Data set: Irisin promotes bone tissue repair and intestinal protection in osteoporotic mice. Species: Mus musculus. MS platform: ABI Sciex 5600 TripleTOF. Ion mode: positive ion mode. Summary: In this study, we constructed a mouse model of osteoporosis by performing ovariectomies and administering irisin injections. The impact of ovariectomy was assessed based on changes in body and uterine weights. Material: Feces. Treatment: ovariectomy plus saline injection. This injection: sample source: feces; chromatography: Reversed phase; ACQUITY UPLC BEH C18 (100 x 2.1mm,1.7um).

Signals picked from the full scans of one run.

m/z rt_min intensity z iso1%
213.124 1.96 6.1e6 - -
337.162 1.96 2.2e6 - -
249.127 1.96 1.7e6 - -
209.165 1.96 1.6e6 - -
220.108 1.96 1.6e6 - -
188.038 1.96 1.6e6 - -
325.176 1.96 1.5e6 - -
328.223 1.96 1.4e6 - -
227.127 1.96 1.4e6 - -
123.092 1.96 1.2e6 - -
448.205 1.96 1.2e6 - -
265.119 1.96 1.2e6 - -
208.134 1.96 9.7e5 - -
224.092 1.97 8.8e6 1 12
214.108 1.97 5.4e6 - -
151.087 1.97 4.6e6 - -
227.103 1.97 3.9e6 - -
143.118 1.97 3.1e6 - -
125.071 1.97 2.7e6 - -
280.118 1.97 2.7e6 - -
159.113 1.97 2.6e6 - -
180.102 1.97 2.4e6 - -
142.086 1.97 2.0e6 - -
234.124 1.97 1.9e6 - -
178.086 1.97 1.9e6 - -
323.134 1.97 1.7e6 - -
274.176 1.97 1.7e6 - -
343.198 1.97 1.6e6 - -
254.139 1.97 1.4e6 - -
293.114 1.97 1.1e6 - -
357.166 1.97 1.0e6 - -
246.145 1.98 7.9e6 1 13
160.097 1.98 6.7e6 - -
236.095 1.98 5.0e6 - -
281.150 1.98 4.5e6 1 18
360.213 1.98 3.3e6 - -
247.112 1.98 2.9e6 - -
277.191 1.98 2.9e6 - -
179.129 1.98 2.2e6 - -
203.055 1.98 1.9e6 - -
213.160 1.98 1.5e6 - -
159.150 1.98 1.5e6 - -
261.099 1.98 1.2e6 - -
341.136 1.98 1.1e6 - -
87.081 1.98 9.8e5 - -
242.187 1.99 7.0e6 1 10
202.108 1.99 4.3e6 - -
142.123 1.99 1.2e6 - -
291.146 1.99 9.5e5 - -
242.100 2.00 4.2e6 - -
330.166 2.00 3.8e6 - -
150.049 2.00 2.7e6 - -
159.055 2.00 2.5e6 - -
184.097 2.00 2.1e6 - -
258.074 2.00 2.0e6 - -
254.150 2.00 1.4e6 - -
312.156 2.00 1.4e6 - -
276.171 2.00 1.3e6 - -
158.036 2.00 1.2e6 - -
368.120 2.00 1.1e6 - -
411.177 2.00 9.2e5 - -
324.239 2.02 8.4e6 1 14
260.160 2.02 5.5e6 1 14
223.108 2.02 4.7e6 - -
302.172 2.02 3.5e6 - -
170.081 2.02 3.3e6 - -
146.081 2.02 3.0e6 - -
195.123 2.02 2.7e6 - -
175.060 2.02 2.3e6 - -
342.203 2.02 2.2e6 - -
284.125 2.02 1.7e6 - -
177.103 2.02 1.6e6 - -
173.129 2.02 1.3e6 - -
359.266 2.02 1.2e6 - -
230.660 2.02 1.2e6 - -
273.109 2.02 1.1e6 - -
381.187 2.02 1.1e6 - -
242.150 2.02 1.0e6 - -
371.229 2.02 1.0e6 - -
170.563 2.02 1.0e6 - -
269.186 2.03 7.8e6 - -
332.219 2.03 3.1e6 - -
364.224 2.03 2.1e6 - -
183.077 2.03 1.7e6 - -
300.192 2.03 1.7e6 - -
251.150 2.03 1.6e6 - -
395.203 2.03 1.6e6 - -
271.166 2.03 1.4e6 - -
206.118 2.03 1.3e6 - -
183.034 2.03 1.2e6 - -
216.123 2.03 1.2e6 - -
359.121 2.03 1.1e6 - -
244.658 2.03 1.1e6 - -
268.137 2.03 1.0e6 - -
329.171 2.03 9.2e5 - -
330.214 2.03 9.2e5 - -
248.115 2.04 6.4e6 - -
252.123 2.04 3.3e6 1 20
337.104 2.04 2.4e6 - -
239.187 2.04 1.9e6 - -
287.161 2.04 1.5e6 - -
291.135 2.04 1.4e6 - -
192.118 2.04 1.2e6 - -
385.209 2.04 1.2e6 - -
355.151 2.04 1.2e6 - -
158.081 2.05 3.4e6 - -
146.165 2.05 1.1e6 - -
336.156 2.05 1.0e6 - -
207.113 2.05 9.3e5 - -
315.167 2.05 9.1e5 - -
170.129 2.06 2.4e6 - -
304.166 2.06 1.6e6 - -
202.144 2.06 1.6e6 - -
304.151 2.06 1.4e6 - -
278.223 2.06 1.4e6 - -
293.186 2.06 1.3e6 - -
313.213 2.06 1.0e6 - -
347.193 2.06 1.0e6 - -
228.069 2.06 9.5e5 - -
293.161 2.06 9.0e5 - -
368.230 2.06 8.9e5 - -
270.193 2.07 8.1e6 1 13
237.124 2.07 3.4e6 - -
140.071 2.07 3.4e6 - -
206.045 2.07 2.3e6 - -
281.100 2.07 2.3e6 - -
175.123 2.07 2.0e6 - -
304.178 2.07 1.9e6 - -
137.060 2.07 1.5e6 - -
183.150 2.07 1.5e6 - -
155.070 2.07 1.4e6 - -
145.086 2.07 1.1e6 - -
350.172 2.07 1.0e6 - -
281.079 2.07 9.8e5 - -
224.078 2.07 9.2e5 - -
173.081 2.07 9.0e5 - -
485.360 2.08 3.0e6 1 31
186.113 2.08 2.1e6 - -
312.204 2.08 1.5e6 - -
333.180 2.09 1.3e6 - -
151.123 2.11 4.0e6 - -
221.092 2.11 2.7e6 - -
390.178 2.11 1.9e6 - -
312.192 2.11 1.2e6 - -
264.102 2.11 1.0e6 - -
253.144 2.11 9.2e5 - -
239.176 2.12 9.9e6 1 13
208.061 2.12 3.5e6 - -
258.171 2.12 2.3e6 - -
244.082 2.12 1.5e6 - -
274.202 2.13 3.4e6 - -
187.145 2.13 2.0e6 - -
130.123 2.13 2.0e6 - -
190.098 2.13 1.6e6 - -
276.156 2.13 1.1e6 - -
198.076 2.13 9.3e5 - -
277.177 2.13 9.2e5 - -
221.170 2.14 4.3e6 2 25
139.087 2.14 3.5e6 - -
247.144 2.14 1.9e6 - -
238.156 2.14 1.8e6 - -
267.171 2.14 1.8e6 - -
250.192 2.14 1.6e6 - -
363.192 2.14 9.4e5 - -
124.076 2.14 8.9e5 - -
493.282 2.14 8.9e5 - -
168.066 2.15 6.3e6 - -
235.658 2.15 5.2e6 2 22
368.265 2.15 2.8e6 - -
346.223 2.15 2.6e6 - -
230.103 2.15 2.6e6 - -
180.136 2.15 2.1e6 - -
176.107 2.15 1.7e6 - -
162.103 2.15 1.5e6 - -
267.182 2.15 1.5e6 - -
139.123 2.15 1.4e6 - -
401.204 2.15 1.3e6 - -
233.129 2.15 1.1e6 - -
262.165 2.15 9.5e5 - -
254.103 2.16 9.7e6 1 12
206.093 2.16 3.1e6 - -
255.134 2.16 2.5e6 - -
134.605 2.16 2.3e6 - -
224.129 2.16 2.1e6 - -
348.177 2.16 1.5e6 - -
162.022 2.16 9.9e5 - -
240.036 2.16 9.1e5 - -
253.119 2.17 5.0e6 - -
302.208 2.17 3.5e6 - -
105.070 2.17 3.3e6 - -
259.145 2.17 2.4e6 - -
314.208 2.17 2.3e6 - -
122.097 2.17 2.3e6 - -
210.634 2.17 2.1e6 - -
245.150 2.17 2.0e6 - -
195.161 2.17 1.9e6 - -
280.130 2.17 1.8e6 - -
261.132 2.17 1.8e6 - -
327.192 2.17 1.6e6 - -
174.103 2.17 1.6e6 - -
130.526 2.17 1.5e6 - -
244.130 2.17 1.5e6 - -
136.062 2.17 1.5e6 - -
157.608 2.17 1.4e6 - -
246.080 2.17 1.2e6 - -
192.069 2.17 1.2e6 - -
259.177 2.17 1.1e6 - -
470.143 2.17 1.1e6 - -
277.106 2.17 1.1e6 - -
272.197 2.17 1.1e6 - -
251.666 2.17 1.0e6 - -
210.161 2.17 9.8e5 - -
349.140 2.17 9.0e5 - -
239.149 2.19 4.3e6 - -
190.108 2.19 3.6e6 - -
223.145 2.19 3.2e6 - -
193.097 2.19 1.6e6 - -
142.034 2.19 1.6e6 - -
511.293 2.19 9.6e5 - -
194.140 2.19 8.9e5 - -
234.088 2.20 6.6e6 1 13
130.050 2.20 5.2e6 - -
289.155 2.20 2.5e6 1 28
235.186 2.20 1.7e6 - -
246.645 2.20 1.3e6 - -
388.188 2.20 1.1e6 - -
326.124 2.20 1.1e6 - -
191.107 2.20 1.0e6 - -
191.154 2.20 1.0e6 - -
294.146 2.20 9.5e5 - -
183.113 2.21 8.9e6 1 10
229.658 2.21 1.9e6 - -
172.133 2.21 1.6e6 - -
314.172 2.21 1.4e6 - -
326.038 2.21 1.2e6 - -
296.161 2.22 7.3e6 1 15
146.118 2.22 7.2e6 - -
279.207 2.22 3.8e6 1 19
256.851 2.22 3.6e6 3 44
334.198 2.22 1.9e6 - -
360.203 2.22 1.6e6 - -
304.187 2.22 1.5e6 - -
346.116 2.22 1.4e6 - -
466.162 2.22 1.3e6 - -
291.135 2.22 1.1e6 - -
245.114 2.22 1.1e6 - -
265.197 2.22 1.0e6 - -
247.108 2.22 9.7e5 - -
312.145 2.23 8.7e6 1 17
115.076 2.23 4.1e6 - -
294.134 2.23 3.8e6 - -
206.045 2.23 3.6e6 - -
255.098 2.23 2.9e6 - -
148.098 2.23 2.4e6 - -
332.182 2.23 2.4e6 - -
187.108 2.23 2.1e6 - -
177.139 2.23 1.9e6 - -
351.229 2.23 1.6e6 - -
331.223 2.23 1.5e6 - -
275.161 2.23 1.4e6 - -
111.044 2.23 1.1e6 - -
309.145 2.23 1.0e6 - -
146.060 2.24 7.6e6 - -
386.229 2.24 7.5e6 1 15
267.135 2.24 5.2e6 1 14
467.251 2.24 3.2e6 - -
305.171 2.24 3.1e6 - -
362.193 2.24 1.7e6 - -
197.092 2.24 1.6e6 - -
204.160 2.24 1.2e6 - -
361.234 2.24 1.2e6 - -
235.145 2.24 1.1e6 - -
378.203 2.24 1.0e6 - -
254.139 2.24 8.9e5 - -
237.124 2.25 5.8e6 1 14
118.065 2.25 4.2e6 - -
159.092 2.25 3.5e6 - -
175.087 2.25 3.2e6 - -
132.081 2.25 2.5e6 - -
294.101 2.25 1.4e6 - -
337.140 2.25 1.4e6 - -
170.060 2.25 1.0e6 - -
393.224 2.26 5.1e6 1 17
374.229 2.26 2.0e6 - -
264.160 2.26 1.9e6 - -
228.124 2.26 1.9e6 - -
286.140 2.26 1.7e6 - -
412.291 2.26 1.6e6 - -
130.065 2.26 1.4e6 - -
347.190 2.26 1.4e6 - -
391.244 2.26 1.3e6 - -
207.124 2.26 9.7e5 - -
363.213 2.26 9.3e5 - -
289.213 2.26 9.0e5 - -
183.102 2.26 8.9e5 - -
138.055 2.28 9.2e6 1 6
293.192 2.28 9.2e6 2 30
192.138 2.28 6.8e6 1 11
228.135 2.28 4.1e6 - -
281.114 2.28 2.4e6 - -
303.171 2.28 2.0e6 - -
585.375 2.28 1.9e6 - -
310.129 2.28 1.8e6 - -
423.199 2.28 1.6e6 - -
339.156 2.28 1.5e6 - -
356.219 2.28 1.5e6 - -
200.048 2.28 1.2e6 - -
324.156 2.28 1.2e6 - -
338.208 2.28 1.2e6 - -
304.176 2.28 1.1e6 - -
332.162 2.28 9.4e5 - -
137.009 2.29 7.8e6 - -
266.163 2.29 5.4e6 2 30
226.108 2.29 4.6e6 - -
272.234 2.29 3.7e6 - -
90.968 2.29 3.7e6 - -
108.978 2.29 1.6e6 - -
186.149 2.29 1.4e6 - -
299.081 2.29 1.2e6 - -
252.171 2.29 1.1e6 - -
187.181 2.29 8.9e5 - -
322.213 2.30 7.1e6 1 16
211.108 2.30 2.8e6 - -
163.043 2.30 2.5e6 - -
302.244 2.30 2.2e6 - -
251.103 2.30 1.8e6 - -
253.191 2.30 1.1e6 - -
382.245 2.30 9.3e5 - -
203.139 2.31 9.6e6 1 8
245.161 2.31 4.9e6 - -
305.158 2.31 3.3e6 - -
263.103 2.31 3.2e6 - -
296.113 2.31 2.7e6 - -
588.202 2.31 2.7e6 - -
285.181 2.31 2.0e6 - -
321.132 2.31 1.9e6 - -
346.234 2.31 1.6e6 - -
307.202 2.31 1.4e6 - -
259.202 2.31 1.3e6 - -
371.230 2.31 9.0e5 - -
340.187 2.31 9.0e5 - -
323.161 2.32 6.8e6 1 14
316.213 2.32 4.3e6 - -
300.202 2.32 3.0e6 - -
316.187 2.32 2.3e6 - -
330.203 2.32 2.1e6 - -
200.140 2.32 1.3e6 - -
357.214 2.32 1.0e6 - -
258.080 2.32 9.5e5 - -
344.183 2.33 5.3e6 1 20
283.176 2.33 4.5e6 1 13
341.100 2.33 2.9e6 - -
328.187 2.33 2.2e6 - -
290.190 2.33 1.5e6 3 66
286.177 2.34 5.5e6 1 12
249.124 2.34 1.9e6 - -
256.118 2.34 1.4e6 - -
252.160 2.34 1.3e6 - -
217.071 2.34 1.2e6 - -
251.139 2.34 1.2e6 - -
289.119 2.34 1.2e6 - -
317.171 2.34 1.0e6 - -
313.140 2.34 1.0e6 - -
153.102 2.36 3.8e6 - -
224.092 2.36 3.6e6 - -
300.193 2.36 3.5e6 - -
402.214 2.36 2.5e6 1 36
301.176 2.36 2.0e6 - -
229.637 2.36 1.4e6 - -
207.102 2.36 1.3e6 - -
248.092 2.36 1.0e6 - -
230.139 2.36 9.5e5 - -
273.160 2.37 3.4e6 1 23
288.087 2.37 2.5e6 - -
227.151 2.37 2.1e6 - -
162.128 2.37 1.1e6 - -
221.116 2.37 1.0e6 - -
197.129 2.38 8.5e6 1 10
241.119 2.38 3.7e6 - -
316.224 2.38 2.2e6 - -
265.083 2.38 1.3e6 - -
134.097 2.38 1.0e6 - -
183.113 2.39 7.2e6 1 10
285.109 2.39 2.5e6 - -
427.208 2.39 1.8e6 - -
223.181 2.39 1.6e6 - -
225.087 2.39 1.1e6 - -
210.113 2.40 5.7e6 1 12
295.116 2.40 4.5e6 - -
160.097 2.40 3.4e6 - -
232.079 2.40 1.9e6 - -
271.174 2.40 1.6e6 - -
266.187 2.40 1.5e6 - -
358.198 2.41 2.4e6 - -
118.032 2.41 2.0e6 - -
176.042 2.41 1.8e6 - -
153.055 2.41 1.6e6 - -
112.051 2.41 1.2e6 - -
165.055 2.41 1.1e6 - -
196.046 2.41 9.7e5 - -
